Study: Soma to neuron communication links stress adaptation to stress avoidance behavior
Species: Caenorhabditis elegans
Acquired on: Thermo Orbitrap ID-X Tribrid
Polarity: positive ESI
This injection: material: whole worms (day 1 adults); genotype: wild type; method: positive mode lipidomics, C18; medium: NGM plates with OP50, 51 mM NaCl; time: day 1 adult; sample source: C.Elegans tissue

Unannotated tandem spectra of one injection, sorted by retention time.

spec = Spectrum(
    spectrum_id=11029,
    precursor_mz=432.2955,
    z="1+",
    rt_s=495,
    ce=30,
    peaks=[(61.1527,0.504),(68.2964,0.394),(88.1117,1.000),(116.9249,0.388),(197.9637,0.436)]
)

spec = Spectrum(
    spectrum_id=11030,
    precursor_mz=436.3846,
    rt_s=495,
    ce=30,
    peaks=[(90.7051,0.205),(149.0227,1.000),(167.0339,0.362),(436.3853,0.636)]
)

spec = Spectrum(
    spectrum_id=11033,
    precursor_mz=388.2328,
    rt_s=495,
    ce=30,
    peaks=[(88.1120,1.000),(102.1275,0.344),(108.8677,0.348),(334.0445,0.380),(337.0304,0.352)]
)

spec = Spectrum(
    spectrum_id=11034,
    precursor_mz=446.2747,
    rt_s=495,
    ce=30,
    peaks=[(68.4511,0.879),(113.8020,0.849),(119.8534,1.000),(225.1880,0.911),(269.9912,0.857)]
)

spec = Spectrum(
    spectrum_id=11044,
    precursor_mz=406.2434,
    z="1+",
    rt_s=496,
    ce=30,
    peaks=[(56.0917,0.756),(66.7459,0.774),(94.5597,1.000),(102.6672,0.795),(113.3877,0.733),(119.6119,0.851),(137.7953,0.710),(170.4179,0.763),(184.3965,0.707)]
)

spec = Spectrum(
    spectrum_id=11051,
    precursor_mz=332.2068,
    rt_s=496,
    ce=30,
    peaks=[(50.1056,0.981),(70.5862,1.000),(71.1034,0.974),(100.5846,0.900),(179.3305,0.859),(185.2079,0.871)]
)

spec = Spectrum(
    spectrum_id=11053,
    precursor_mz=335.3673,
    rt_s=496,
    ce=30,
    peaks=[(71.0853,0.540),(83.0854,0.772),(97.0651,0.513),(97.1011,1.000),(101.0598,0.837),(123.0803,0.559),(280.1690,0.532)]
)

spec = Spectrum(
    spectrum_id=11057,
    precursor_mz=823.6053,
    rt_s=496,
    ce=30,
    peaks=[(102.0915,0.041),(123.1170,0.134),(136.0639,0.030),(137.9316,0.034),(171.8147,0.032),(184.0730,0.303),(202.1079,0.105),(283.2629,0.105),(284.1849,0.171),(308.1935,0.037),(324.2163,0.040),(340.3209,1.000),(340.3732,0.064),(341.3256,0.049),(366.3350,0.063),(402.2144,0.093),(623.4969,0.218),(823.6026,0.594)]
)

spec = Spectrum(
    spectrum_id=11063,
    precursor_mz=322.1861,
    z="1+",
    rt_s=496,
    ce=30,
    peaks=[(89.3629,0.814),(91.7152,0.764),(117.8335,0.763),(120.6306,0.849),(135.0770,0.789),(175.7666,0.790),(211.3345,0.779),(225.5238,0.781),(280.0952,1.000)]
)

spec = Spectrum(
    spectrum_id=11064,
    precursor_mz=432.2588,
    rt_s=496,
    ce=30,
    peaks=[(71.9023,0.695),(88.1119,1.000),(287.8799,0.665),(394.2028,0.677)]
)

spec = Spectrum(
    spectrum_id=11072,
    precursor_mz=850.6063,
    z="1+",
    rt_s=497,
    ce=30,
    peaks=[(184.0732,1.000),(792.5500,0.050)]
)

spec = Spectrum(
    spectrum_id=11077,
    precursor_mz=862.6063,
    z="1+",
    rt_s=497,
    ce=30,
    peaks=[(110.0669,0.041),(155.1695,0.034),(184.0730,1.000),(563.7469,0.034),(804.5628,0.041)]
)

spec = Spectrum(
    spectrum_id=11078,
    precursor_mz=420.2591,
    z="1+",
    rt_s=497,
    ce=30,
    peaks=[(96.8850,0.772),(97.0650,0.805),(100.0897,0.745),(100.8749,0.745),(103.0470,0.804),(107.9252,0.732),(110.0612,1.000),(112.0756,0.736),(136.0696,0.747),(143.8398,0.797),(179.0006,0.883),(187.1678,0.945),(190.0761,0.745),(204.7749,0.748),(252.7157,0.841),(261.2419,0.740),(300.3147,0.774),(302.9836,0.820),(304.9826,0.844),(307.8643,0.935),(346.8085,0.783),(374.8512,0.832)]
)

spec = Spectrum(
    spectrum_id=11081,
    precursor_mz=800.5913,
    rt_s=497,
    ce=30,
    peaks=[(184.0732,1.000),(459.7735,0.039),(617.4629,0.048),(742.5403,0.056)]
)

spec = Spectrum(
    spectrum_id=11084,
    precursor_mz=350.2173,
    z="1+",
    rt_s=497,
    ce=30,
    peaks=[(63.3542,0.949),(64.5679,0.846),(234.0318,1.000)]
)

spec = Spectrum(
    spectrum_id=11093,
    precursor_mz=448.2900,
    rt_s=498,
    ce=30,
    peaks=[(62.9951,0.399),(83.0697,0.331),(88.1120,1.000),(153.1985,0.423),(310.1133,0.341),(310.3142,0.463)]
)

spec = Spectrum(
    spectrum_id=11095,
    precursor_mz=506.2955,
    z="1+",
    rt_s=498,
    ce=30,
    peaks=[(70.4552,0.918),(124.5936,0.974),(337.0496,0.996),(351.5054,1.000),(496.6771,0.848)]
)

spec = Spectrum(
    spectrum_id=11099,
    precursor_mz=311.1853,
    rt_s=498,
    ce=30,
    peaks=[(56.9468,0.790),(76.9461,0.924),(91.9255,0.765),(99.9797,1.000),(114.9945,0.949),(164.7959,0.879),(281.1973,0.857)]
)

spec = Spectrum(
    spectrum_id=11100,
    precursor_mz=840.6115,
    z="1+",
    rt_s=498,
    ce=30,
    peaks=[(113.0710,0.042),(119.8818,0.041),(170.7872,0.043),(184.0731,1.000),(185.0761,0.103)]
)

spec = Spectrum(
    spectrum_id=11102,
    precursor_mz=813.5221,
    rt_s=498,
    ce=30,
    peaks=[(86.0963,0.169),(146.9814,0.438),(184.0733,0.245),(325.2772,0.049),(415.9264,0.041),(609.4914,0.106),(631.4688,1.000),(649.1957,0.037),(755.4624,0.305),(813.5189,0.079)]
)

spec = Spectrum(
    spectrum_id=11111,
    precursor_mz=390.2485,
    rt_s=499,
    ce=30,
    peaks=[(70.9657,0.138),(71.0856,0.153),(149.0234,1.000),(167.0344,0.126),(280.0876,0.126)]
)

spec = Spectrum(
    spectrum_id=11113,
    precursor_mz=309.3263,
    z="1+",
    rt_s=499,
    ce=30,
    peaks=[(58.0430,0.155),(61.5370,0.142),(88.6071,0.153),(159.1764,0.171),(190.2899,0.150),(309.3268,1.000)]
)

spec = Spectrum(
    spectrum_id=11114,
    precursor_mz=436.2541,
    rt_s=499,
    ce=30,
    peaks=[(149.0236,1.000),(211.0394,0.171),(340.6865,0.202),(383.1024,0.170)]
)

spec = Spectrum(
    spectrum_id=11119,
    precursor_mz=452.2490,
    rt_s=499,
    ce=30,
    peaks=[(103.0657,0.819),(133.0867,0.881),(136.8371,0.846),(179.1659,0.957),(270.7840,1.000),(331.1637,0.976)]
)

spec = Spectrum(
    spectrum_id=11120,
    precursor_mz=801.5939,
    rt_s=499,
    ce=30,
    peaks=[(85.0935,0.038),(86.0961,0.234),(123.1164,0.035),(146.9816,0.781),(167.8437,0.033),(184.0731,1.000),(185.0769,0.050),(480.2711,0.035),(597.4860,0.193),(619.4685,0.780),(743.4537,0.280)]
)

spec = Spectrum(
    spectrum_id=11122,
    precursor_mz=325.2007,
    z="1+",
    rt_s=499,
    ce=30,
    peaks=[(52.9782,0.814),(61.1683,0.802),(66.3822,1.000),(69.5330,0.875),(85.4839,0.825),(186.6866,0.893),(209.7678,0.862)]
)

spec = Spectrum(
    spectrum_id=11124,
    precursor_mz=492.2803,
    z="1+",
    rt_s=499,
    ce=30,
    peaks=[(85.0644,0.657),(102.1276,1.000),(330.0205,0.762),(467.6609,0.731)]
)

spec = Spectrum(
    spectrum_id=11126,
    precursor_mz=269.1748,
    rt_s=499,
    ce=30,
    peaks=[(90.3009,0.625),(90.7121,0.596),(101.1500,0.566),(107.2370,0.633),(109.1004,1.000),(123.0793,0.774)]
)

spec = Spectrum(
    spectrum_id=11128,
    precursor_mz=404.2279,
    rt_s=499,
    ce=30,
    peaks=[(77.9282,0.363),(83.0489,0.346),(88.1123,1.000),(123.0800,0.397),(252.8126,0.355)]
)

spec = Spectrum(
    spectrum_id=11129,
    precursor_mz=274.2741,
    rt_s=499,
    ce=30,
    peaks=[(193.1216,0.427),(194.9172,0.231),(228.1351,0.270),(239.1269,0.384),(274.2741,1.000)]
)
